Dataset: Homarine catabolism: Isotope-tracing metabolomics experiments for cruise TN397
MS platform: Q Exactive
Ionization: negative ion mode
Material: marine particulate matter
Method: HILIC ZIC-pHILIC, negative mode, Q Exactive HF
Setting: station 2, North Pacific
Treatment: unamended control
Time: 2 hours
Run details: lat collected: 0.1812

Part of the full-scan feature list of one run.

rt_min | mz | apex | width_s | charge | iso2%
7.38 | 214.0805 | 1.1e5 | 41 | - | -
7.38 | 154.0613 | 4.6e4 | 4 | - | -
7.39 | 82.9598 | 6.8e4 | 36 | - | -
7.39 | 226.9405 | 4.5e4 | 7 | - | -
7.41 | 259.7316 | 4.8e4 | 6 | - | -
7.41 | 171.1383 | 4.2e4 | 9 | - | -
7.44 | 77.9684 | 7.7e4 | 26 | - | -
7.44 | 117.0447 | 5.3e4 | 11 | - | -
7.45 | 115.0057 | 5.7e4 | 21 | - | -
7.45 | 199.1698 | 5.3e4 | 20 | - | -
7.47 | 222.7645 | 3.5e5 | 50 | - | -
7.47 | 179.0565 | 6.2e4 | 9 | - | -
7.47 | 210.0781 | 4.9e4 | 10 | - | -
7.48 | 96.0443 | 4.3e4 | 10 | - | -
7.50 | 235.9113 | 2.5e5 | 11 | - | -
7.50 | 171.8470 | 4.7e4 | 6 | - | -
7.53 | 283.1300 | 7.8e4 | 22 | - | -
7.53 | 101.0232 | 7.3e4 | 38 | - | -
7.54 | 233.9133 | 1.7e5 | 10 | - | -
7.54 | 299.6852 | 1.6e5 | 52 | - | -
7.54 | 237.9093 | 1.4e5 | 11 | - | -
7.54 | 61.0043 | 8.1e4 | 24 | - | -
7.56 | 88.0028 | 9.5e4 | 8 | - | -
7.56 | 94.0035 | 8.9e4 | 11 | - | -
7.56 | 149.0823 | 6.0e4 | 14 | - | -
7.56 | 124.0013 | 5.5e4 | 6 | - | -
7.57 | 124.0465 | 4.9e4 | 13 | - | -
7.59 | 138.0219 | 6.6e4 | 15 | - | -
7.60 | 157.0113 | 7.5e4 | 44 | - | -
7.64 | 76.0028 | 1.4e5 | 5 | - | -
7.64 | 61.0359 | 1.2e5 | 44 | - | -
7.64 | 203.0821 | 1.1e5 | 16 | - | -
7.64 | 155.0818 | 8.1e4 | 17 | - | -
7.65 | 65.9974 | 2.6e5 | 7 | - | -
7.65 | 169.8488 | 1.7e5 | 47 | - | -
7.65 | 101.0345 | 9.2e4 | 9 | - | -
7.67 | 144.0558 | 5.0e5 | 4 | - | -
7.67 | 119.0240 | 5.0e5 | 5 | - | -
7.67 | 158.0464 | 4.4e5 | 4 | - | -
7.67 | 161.0460 | 4.4e5 | 5 | - | -
